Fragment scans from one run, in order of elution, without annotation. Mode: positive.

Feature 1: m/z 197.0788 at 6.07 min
strong (>30%): 84.9595 148.9655 166.9878 146.9591 136.9304 103.9996 146.9175 134.9209 150.9903 123.0439 135.0293 103.0127 116.9277
medium (5-30%): 147.0247 164.9638 153.0987 86.9564 160.9509 132.0815 121.0616 164.9454 147.0024 132.9058 153.0806 168.9509 178.9082 151.0837 170.9302

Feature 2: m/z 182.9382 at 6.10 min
strong (>30%): 136.9328 182.9383 165.0494
medium (5-30%): 166.9386 136.9787 151.0343 164.9702 150.9538 84.9593 118.9887 154.9978 150.9893 150.9306 132.8976
weak (<5%): 146.1417

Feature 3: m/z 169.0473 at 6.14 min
strong (>30%): 136.9317
medium (5-30%): 118.9209 119.0089 108.9749 56.9657 151.0338 68.9822 104.9916 124.9910 141.0021 169.0455
weak (<5%): 116.9318 121.0230 60.9395

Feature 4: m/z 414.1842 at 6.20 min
strong (>30%): 301.0995 188.0160
medium (5-30%): 265.1236

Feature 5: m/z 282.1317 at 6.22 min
strong (>30%): 169.0486 136.0726
medium (5-30%): 250.0949 188.9111 235.8971 170.0511 93.0172 159.0326 250.8828 235.9507 214.9443 228.9527 185.0079 247.1651 216.8811 201.9767 250.9585 224.1600 130.8829 231.9586 184.9415
weak (<5%): 178.9460 232.9443 84.9589 213.9478 246.9167 254.1717

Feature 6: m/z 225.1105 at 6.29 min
strong (>30%): 225.1096
medium (5-30%): 207.0979 179.9959 174.9492 192.9350 160.9391 133.0629 84.9566 178.9505 164.8968 98.0939 144.9290 206.9937 114.0902 101.0573
weak (<5%): 156.9573 156.9943 162.9833 174.9748 208.1404 180.0678

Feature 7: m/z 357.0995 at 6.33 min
strong (>30%): 321.1225
medium (5-30%): 277.0977 233.0699 189.0436

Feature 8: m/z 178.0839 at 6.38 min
strong (>30%): 178.0843
medium (5-30%): 144.9772 84.9617 169.9364 102.0163
weak (<5%): 159.9834 118.0119 146.0438 154.9796 76.9967 146.0067 145.0119

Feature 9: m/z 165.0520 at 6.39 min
strong (>30%): 88.9686 117.0298 56.9426 133.0240 132.9039 116.9925 101.0094 84.9576 86.9525 100.9325
medium (5-30%): 68.9801 86.9604 132.9904 147.0025 110.9931 103.0154 120.9522 147.0397 146.9569 104.9909 102.9519 101.9384 128.9632 109.0044 115.0050 151.0693 105.0333 118.9207

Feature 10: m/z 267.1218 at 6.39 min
strong (>30%): 267.1223 136.9326
medium (5-30%): 209.0764 200.9254 234.9058 179.1059 249.1117 212.9521 223.9258 202.9214 230.9611 123.0398 93.0222 216.9396 188.9036 167.0171 211.0834 205.0784 186.9464 169.9140 185.9872
weak (<5%): 174.8790 249.9175 222.9700 202.8032 179.7788 76.9278 221.1110

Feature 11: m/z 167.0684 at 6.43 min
strong (>30%): 84.9596 88.9537 106.9733 102.9418
medium (5-30%): 116.9134 132.9631 125.0301 136.9870 90.9727 122.9759 86.9371 105.0091 104.9458 154.9084 118.9758 116.9323 120.9543 74.9283 149.0225 103.9287 148.9951 96.9980 80.9935 157.9362 137.0349 138.9624 89.9309 121.0776

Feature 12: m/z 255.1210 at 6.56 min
strong (>30%): 123.0411 184.8964 162.9429 204.8927 152.8880 98.0591 57.0704 71.0117 190.9083 236.8597 84.9589 204.9591 170.9340 208.9781
medium (5-30%): 136.9339 172.9305 204.9823 163.0598 181.0797 98.0946 95.0474 193.0461 237.0830 191.0036 222.9282 80.9492 186.8320 236.9996

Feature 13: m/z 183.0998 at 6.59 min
strong (>30%): 136.9331 118.9202 119.0087
medium (5-30%): 118.9778 133.0237 108.9857 84.9617 96.9971 122.9947 147.0387 147.0023 183.1022 149.9989 107.9314 151.0445 180.8806 108.9590 100.9547 86.9567 141.0192 88.9127
weak (<5%): 101.0368 150.9400 163.0181 103.0098

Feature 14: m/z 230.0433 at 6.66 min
strong (>30%): 162.9083 84.9607 198.0803 174.1503 185.9300 156.8884 180.9781 180.0449 212.1598 150.0586 143.9826 198.0456 177.0911 180.9143 88.0743 122.0356
medium (5-30%): 193.9177 172.1138 147.0089 166.9554 193.9854 99.0453 88.9541 170.0318 76.0028 172.8849 197.9256 230.0467

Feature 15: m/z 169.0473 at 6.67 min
strong (>30%): 136.9311 119.0092 118.9216
medium (5-30%): 133.0238 56.9647 108.9775 122.9497 88.9992 103.0130 79.0557 81.0010 76.9277 138.9829 92.9578 150.9535 90.9482 137.0205
weak (<5%): 107.9718 95.0230 136.9962 109.0122 90.9037

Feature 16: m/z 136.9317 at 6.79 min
strong (>30%): 136.9316
medium (5-30%): 119.0094 118.9543 118.9844 118.9201 90.9456
weak (<5%): 106.9444

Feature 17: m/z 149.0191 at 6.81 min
strong (>30%): 116.9860
medium (5-30%): 84.9601 149.0230

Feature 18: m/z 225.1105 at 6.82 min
strong (>30%): 225.1100 84.9612 123.9102
medium (5-30%): 178.9195 188.9363 160.9374 164.8941 192.9398 85.9637 140.1127 153.0282 128.9650 206.9556 158.0384 192.9874 161.0193 149.9135 97.0633 75.0026 114.1227 221.0748
weak (<5%): 145.0109 151.0155 189.8166 178.9865

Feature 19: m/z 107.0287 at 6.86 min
strong (>30%): 107.0291
medium (5-30%): 77.0174 88.9516 74.9314 75.0007
weak (<5%): 97.9561 89.0200 77.9388

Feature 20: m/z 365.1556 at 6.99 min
strong (>30%): 365.1558
medium (5-30%): 277.0941 233.0806 303.1080 179.0815 267.0463 301.1279 333.1503 249.0743 215.0614 321.1214 171.0365 300.8934
weak (<5%): 214.9174 244.1174 300.8088 310.9119 115.0063 203.0382 252.9306 329.7989 56.0494 247.8616 329.8883 250.8408 236.9254 204.8843 187.0308

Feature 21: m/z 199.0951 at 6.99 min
strong (>30%): 166.9597 150.9646 148.9481 84.9574 199.0976 136.9828 88.9512 136.9294 86.9559 120.9524 132.9262 74.9298 152.9017
medium (5-30%): 104.9591 138.9839 180.9243 168.9878 137.0318 180.9694 122.9715 121.0987 155.0349 160.0090 139.8158 134.9525

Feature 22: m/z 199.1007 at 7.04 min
strong (>30%): 124.9399 166.9576 120.9545 84.9590 166.9403 183.0671 166.9967 138.9637 151.0011 181.0163 84.9946 135.0827
medium (5-30%): 140.9348 150.9662 121.9494 180.9035 152.9024 59.0681 117.0963 116.9335 167.0990 163.0825 80.9465 139.1060 181.0441 134.9445 154.8680

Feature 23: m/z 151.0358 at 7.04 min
strong (>30%): 103.0142 88.9974 133.0232
medium (5-30%): 119.0112 84.9598 95.0141 86.9617 102.9933 124.9725 111.9369 151.0362 116.9290 67.0554 106.9839 132.9760 101.0106 68.9806 124.9402 118.9198
weak (<5%): 76.9267

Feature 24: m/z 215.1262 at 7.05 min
strong (>30%): 215.1254 136.9321
medium (5-30%): 84.9589 164.9592 118.9212 140.9172 170.9241 71.0520 166.9568
weak (<5%): 108.9949 196.9444 196.8955 186.9203 144.0284 119.0259 168.9638 196.9833

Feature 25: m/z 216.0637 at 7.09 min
strong (>30%): 216.0652 113.0435 107.0878 142.1595 84.9564

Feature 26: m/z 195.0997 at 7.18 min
strong (>30%): 84.9604
medium (5-30%): 177.1465 130.9481 92.0550 163.0117 138.0690 149.0186 91.0516 119.9526 163.0611 147.0195 130.9934 77.0467 148.9553 76.0362
weak (<5%): 146.9129

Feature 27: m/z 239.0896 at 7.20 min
strong (>30%): 239.0891 114.9146 185.0425 193.0529 160.9347 162.8971 174.9547 167.1185
medium (5-30%): 99.0458 84.9600 61.0835 221.0082 195.7754 219.0862 220.9722 193.0762 179.0620 176.9376 221.8863 189.9324 143.0393 205.1307 220.9270 188.9278 93.0722 207.0188 163.0495 176.9513

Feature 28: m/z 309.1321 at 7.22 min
strong (>30%): 309.1292
medium (5-30%): 125.0218 258.9443 249.0528 87.0459 171.0769 221.1163 259.0135 264.8913 190.9697 240.8474 230.8897 157.0591 291.1180 231.9523 207.1041 233.9561 276.8875 257.9077 276.9846 220.8845 192.9719 234.8401 226.8981 212.8284 230.9825 290.8946 277.1412

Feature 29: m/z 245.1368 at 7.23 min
strong (>30%): 213.9109 155.0694 226.9426 210.0146 194.8578 228.0131 185.1129 220.8984 212.9194 236.9360 148.9570 219.9573 194.9965 227.0173 226.8890 204.0016 198.9910 187.0260 74.0353 182.9138
medium (5-30%): 227.2299 189.0198 227.7844 226.9730 212.8342 240.2720 180.9688 222.0940

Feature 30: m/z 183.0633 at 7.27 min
strong (>30%): 133.0244 136.9323 88.9979 84.9590 135.0453 95.0461
medium (5-30%): 118.9226 116.9307 155.0394 103.0130 165.1247 107.0837 123.0798 132.9858 108.9619 150.9597 55.0127 125.0609 138.9131 109.0387 67.0518 136.9867 150.9127 109.1040 164.9766

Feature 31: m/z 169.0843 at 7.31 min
strong (>30%): 169.0835 136.9321
medium (5-30%): 151.0347 133.0257 137.0210
weak (<5%): 152.9393 123.0039 150.9985 138.9877 105.9469

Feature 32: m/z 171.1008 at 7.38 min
strong (>30%): 122.9690 121.0053 74.9296 152.9798
medium (5-30%): 120.9525 124.9406 104.9590 126.9447 90.9954 125.0506 138.9666 76.9980 95.0337 120.9251 135.0200 171.0997 106.9594 69.0684 79.0524 139.0134 91.0320 125.0954 134.9408 92.9464 122.9327 153.9800 160.9178
weak (<5%): 84.9581

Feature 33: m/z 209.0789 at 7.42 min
strong (>30%): 84.9602 209.0805 172.9321
medium (5-30%): 103.0563 116.9873 146.9312 177.0362 75.0619 162.9484 198.9388 147.9254 190.9402 181.0518 151.9320 128.9671 172.9503 191.0258 130.9850 120.9522 164.9416 181.9078 178.9342

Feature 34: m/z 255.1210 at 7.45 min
strong (>30%): 84.9599 160.8968 204.9864 181.0820 255.1212 211.0800 172.9535 128.0906 184.9989 192.9409 195.0871 130.8859 210.1248 162.9082 208.9594 82.9812
medium (5-30%): 194.9305 197.1073 236.8583 56.9653 190.9461 190.9129 218.9204 218.9401 190.9674 208.8981 123.0593 186.9747

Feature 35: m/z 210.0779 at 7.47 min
strong (>30%): 210.0755
medium (5-30%): 192.9339 84.9615 168.8924 193.1334
weak (<5%): 164.0937 191.9676 164.0629 166.0541 168.9082 159.9255 85.0288

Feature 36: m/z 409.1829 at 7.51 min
strong (>30%): 409.1861
medium (5-30%): 377.1811 233.0706 365.1548 391.1945 277.0965
weak (<5%): 264.1629 326.8734 319.8747 145.0177 345.1462 331.8295 303.1138 330.9705 392.2031 331.9521 321.1242 259.2340 341.0587 376.9328 163.0336 304.7502 336.8425 187.1027 319.1339

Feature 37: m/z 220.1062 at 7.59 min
strong (>30%): 220.1063
medium (5-30%): 84.9604 188.8793 204.0862 100.0758 90.9789 119.0512 80.9468 117.9289 202.9790 206.0881
weak (<5%): 158.8955 202.0016 192.8836 174.8800 188.9141 138.0912 176.9522 193.2490 206.1147

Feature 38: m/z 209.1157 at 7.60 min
strong (>30%): 114.9985 156.9568 207.0492 55.9343 120.9808 164.9417 184.9102 176.9621 102.9820 163.0139 190.9418 172.9306
medium (5-30%): 130.9417 70.0386 103.0553 162.9481 116.9948 132.9336 172.9581 156.9794 84.9553 115.0446
weak (<5%): 55.9626

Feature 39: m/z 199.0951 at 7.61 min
strong (>30%): 199.0944 84.9596 120.9537 150.9644 166.9610 136.9873
medium (5-30%): 165.0894 124.9408 157.0066 104.9647 139.0739 56.9658 67.0558 159.9213 120.9958 143.9391 168.9331 123.0674 180.9795 151.0023 153.0766 181.0148 125.0803 148.9477 154.1193 181.1379 162.9375 152.9206

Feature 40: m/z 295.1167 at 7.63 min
strong (>30%): 295.1160
medium (5-30%): 277.1135 249.1084 207.1003 212.9441 161.0951 244.9105 112.9922 223.0954 73.0238 263.0226 156.8930
weak (<5%): 230.9594 84.9571 276.9001 258.9859 132.9051 242.9022 213.9459 258.9449 175.0077 216.9965 208.9332 111.0075 204.1041 231.0970 226.9562 195.8786

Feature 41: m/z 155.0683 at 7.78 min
strong (>30%): 95.0083
medium (5-30%): 90.9030 136.9312 90.9790 124.9654 92.9961 123.0043 58.9540 76.9984 106.9585 126.9301 75.0001
weak (<5%): 118.9228 97.9569 56.9424 71.0475 93.0334

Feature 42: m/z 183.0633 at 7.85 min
strong (>30%): 136.9317 118.9635 120.9259 103.0136 56.9426 136.9765 147.0414
medium (5-30%): 133.0256 95.0879 150.9897 119.0870 132.9015 118.9193 183.0600 124.0597 99.0626

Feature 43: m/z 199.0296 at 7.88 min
strong (>30%): 167.0004 120.9538 84.9589 123.0126 166.9596
medium (5-30%): 150.9628 138.9649 136.9864 180.9723 199.0256 100.1134 120.9938 167.0411 148.9567 150.9981 135.0213 141.1505 180.9044 95.0963 134.9428 153.0892 171.0121

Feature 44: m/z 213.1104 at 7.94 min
strong (>30%): 84.9593 162.9372 134.9992 163.0198 195.0975
medium (5-30%): 134.9410 166.9646 151.9216 106.9692 194.9063 123.9405 213.1081 183.0087 88.9988 108.9954 53.9400 167.0381 199.0240 82.9445 149.0066 195.1583 83.0197 150.9597 138.9788

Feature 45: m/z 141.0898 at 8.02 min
strong (>30%): 76.9283 79.0116
medium (5-30%): 109.0248 79.0557 98.9772 68.9637 84.9600 96.9957 93.0686 108.9303 90.9785 76.9963 82.9813 67.0566 105.0015 107.0045
weak (<5%): 113.1038 96.9262 122.9513

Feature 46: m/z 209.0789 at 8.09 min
strong (>30%): 191.0700 144.9214 144.9348 176.9933 170.9360 130.9633 176.9624 172.9325 149.0800 120.0179 88.9512 188.9090 162.9747 84.9587 147.0109 132.9668
medium (5-30%): 206.9338 172.9539 144.9951 175.9139 73.0158 58.9613 107.0478 177.9476 148.0110 156.9529 178.0496 191.1163

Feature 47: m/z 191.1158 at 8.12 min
strong (>30%): 160.9587 84.9582 114.9662 191.1167 128.9426 146.9586 156.9204 161.0340 100.0029 172.9377 189.0437 97.0260 129.0000 156.9341 113.0076 114.9931
medium (5-30%): 158.9577 97.0359 141.8489 173.0266 88.9824 145.0161 129.0742

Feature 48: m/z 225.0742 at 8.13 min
strong (>30%): 84.9593 74.9286 190.1100 174.9535 127.0428 181.1091 178.9433 160.9750 109.0636
medium (5-30%): 192.9373 174.9697 134.8961 130.9871 84.8887 182.2193 225.0713 190.1471
weak (<5%): 84.9934

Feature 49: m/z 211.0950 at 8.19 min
strong (>30%): 84.9604 119.0869 164.9255 146.9595 178.9601 192.9394 149.9151
medium (5-30%): 192.9588 211.0929 158.9010 146.9335 147.0366 83.0227 148.9476 125.9007 183.1533 81.0651 119.1059 175.0161 152.9771 188.9367

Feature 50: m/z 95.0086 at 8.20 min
strong (>30%): 95.0089
medium (5-30%): 92.9922 75.0033
weak (<5%): 62.9806 74.9307

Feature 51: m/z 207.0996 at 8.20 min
strong (>30%): 207.1024 157.0161 84.9593 80.9468 170.9349 189.0058 68.9819
medium (5-30%): 154.9789 142.9524 117.0338 141.9381 174.9660 100.9950 174.9841 188.9414 118.9245 148.9978 114.9887 171.0029
weak (<5%): 170.9757

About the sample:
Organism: Mus musculus
Instrument: 6545 Q-TOF LC/MS
Study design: Bronchoalveolar lavage fluid from mice with or without induced acute respiratory distress syndrome was analysed by untargeted metabolomics. ARDS mice were treated with engineered extracellular vesicles carrying IL-10 or IL-4, and compared with sham-treated and LPS-only mice and with healthy controls.
Material: bronchoalveolar lavage fluid
Treatment: sham
Extract: chloroform-methanol-water (1:3:1)
Health: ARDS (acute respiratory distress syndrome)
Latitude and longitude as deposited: 40.00 N, 83.02 W
Dataset: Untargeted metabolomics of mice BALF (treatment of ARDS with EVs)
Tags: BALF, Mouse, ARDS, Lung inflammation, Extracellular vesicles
